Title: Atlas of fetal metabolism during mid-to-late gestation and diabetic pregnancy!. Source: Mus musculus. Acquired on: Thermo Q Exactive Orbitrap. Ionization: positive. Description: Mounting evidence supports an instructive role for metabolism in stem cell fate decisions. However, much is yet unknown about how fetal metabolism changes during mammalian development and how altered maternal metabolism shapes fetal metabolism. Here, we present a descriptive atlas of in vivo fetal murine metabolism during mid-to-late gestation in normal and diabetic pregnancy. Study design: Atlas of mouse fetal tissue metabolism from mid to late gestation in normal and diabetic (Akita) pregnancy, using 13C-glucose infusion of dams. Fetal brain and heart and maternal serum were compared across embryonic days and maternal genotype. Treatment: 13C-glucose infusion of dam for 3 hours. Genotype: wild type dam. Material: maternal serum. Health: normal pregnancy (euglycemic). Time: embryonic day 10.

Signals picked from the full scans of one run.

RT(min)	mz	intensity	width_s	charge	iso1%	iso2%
14.09	118.1003	6.6e3	190	-	-	-
14.14	244.1899	9.4e3	238	-	-	-
14.14	212.0779	8.4e3	123	-	-	-
14.14	164.1360	6.0e3	42	-	-	-
14.14	312.9994	5.7e3	148	-	-	-
14.14	139.0752	4.7e3	35	-	-	-
14.26	212.1309	3.2e4	32	-	-	-
14.26	365.2059	7.5e3	200	-	-	-
14.26	172.1692	6.0e3	187	-	-	-
14.26	206.1387	4.6e3	28	-	-	-
14.26	127.1117	4.5e3	53	-	-	-
14.32	173.1531	6.5e3	124	-	-	-
14.32	150.0264	4.4e3	46	-	-	-
14.38	194.0842	2.0e5	275	-	-	-
14.38	252.1436	1.4e4	251	-	-	-
14.38	280.9830	8.8e3	176	-	-	-
14.38	274.9306	7.3e3	92	-	-	-
14.38	177.0543	7.1e3	211	-	-	-
14.38	262.1430	6.7e3	197	-	-	-
14.38	171.0885	5.7e3	96	-	-	-
14.38	160.1078	4.4e3	64	-	-	-
14.44	122.0812	4.8e4	218	-	-	-
14.44	212.0841	3.9e4	201	-	-	-
14.44	434.8909	1.5e4	35	-	-	-
14.44	180.0615	9.4e3	169	-	-	-
14.44	417.8638	8.6e3	21	-	-	-
14.44	257.9668	7.5e3	141	-	-	-
14.44	143.0482	7.4e3	197	-	-	-
14.44	497.8864	5.7e3	17	-	-	-
14.44	206.1021	5.1e3	159	-	-	-
14.44	379.8990	4.7e3	28	-	-	-
14.44	246.2424	4.5e3	39	-	-	-
14.44	226.0971	4.4e3	46	-	-	-
14.44	125.0960	4.2e3	21	-	-	-
14.50	105.0742	2.0e4	214	-	-	-
14.50	173.1362	5.1e3	78	-	-	-
14.50	161.0919	4.5e3	78	-	-	-
14.56	104.0989	5.5e3	120	-	-	-
14.56	116.1071	3.9e3	60	-	-	-
14.61	271.2261	4.8e3	42	-	-	-
14.61	241.0852	4.5e3	21	-	-	-
14.61	110.0602	4.1e3	42	-	-	-
14.67	275.0903	1.6e4	200	-	-	-
14.67	400.8854	8.1e3	103	-	-	-
14.67	311.9439	8.0e3	134	-	-	-
14.67	148.0965	7.1e3	204	-	-	-
14.67	140.9589	5.0e3	39	-	-	-
14.73	370.9809	1.4e4	131	-	-	-
14.73	203.0523	1.3e4	176	-	-	-
14.73	223.9539	9.9e3	190	-	-	-
14.73	103.0869	4.3e3	35	-	-	-
14.79	212.0612	4.4e4	81	-	-	-
14.79	261.1203	3.2e4	207	-	-	-
14.79	220.9248	1.2e4	193	-	-	-
14.79	290.0338	1.0e4	190	-	-	-
14.79	179.0274	9.2e3	169	-	-	-
14.79	196.0802	9.0e3	214	-	-	-
14.79	256.9828	8.1e3	141	-	-	-
14.79	198.1232	4.8e3	106	-	-	-
14.85	212.0123	3.9e4	89	-	-	-
14.85	233.9672	1.3e4	138	-	-	-
14.85	118.0525	6.4e3	120	-	-	-
14.85	545.9972	5.5e3	74	-	-	-
14.85	354.0349	3.8e3	25	-	-	-
14.91	212.0863	3.7e4	190	-	-	-
14.91	375.9362	1.8e4	148	-	-	-
14.91	212.0527	1.3e4	169	-	-	-
14.91	221.0165	1.2e4	214	-	-	-
14.91	173.1282	7.9e3	207	-	-	-
14.91	223.9858	6.4e3	92	-	-	-
14.91	212.1203	6.0e3	14	-	-	-
14.91	104.0427	5.9e3	110	-	-	-
14.91	419.9138	5.7e3	78	-	-	-
14.91	286.2005	5.0e3	67	-	-	-
14.91	179.0101	5.0e3	106	-	-	-
14.91	151.0863	5.0e3	39	-	-	-
14.91	116.0020	4.8e3	21	-	-	-
14.91	196.0391	4.4e3	88	-	-	-
14.97	251.9775	1.9e4	148	-	-	-
14.97	274.0563	1.4e4	186	-	-	-
14.97	89.0713	6.9e3	201	-	-	-
14.97	136.1047	5.9e3	201	-	-	-
14.97	229.1539	5.6e3	187	-	-	-
14.97	260.9969	5.3e3	71	-	-	-
14.97	113.0711	4.6e3	25	-	-	-
15.03	250.9936	2.7e4	138	-	-	-
15.03	378.8995	1.6e4	127	-	-	-
15.03	212.1383	1.1e4	32	-	-	-
15.03	373.9439	1.1e4	138	-	-	-
15.03	216.0476	7.8e3	127	-	-	-
15.03	277.0942	7.6e3	166	-	-	-
15.03	432.8862	6.4e3	127	-	-	-
15.03	124.0038	5.9e3	173	-	-	-
15.03	454.8683	5.8e3	96	-	-	-
15.03	118.0500	5.5e3	197	-	-	-
15.03	168.0434	4.7e3	71	-	-	-
15.03	331.9433	4.7e3	53	-	-	-
15.03	259.9622	3.9e3	50	-	-	-
15.09	274.9933	2.5e4	141	-	-	-
15.09	453.9018	7.2e3	95	-	-	-
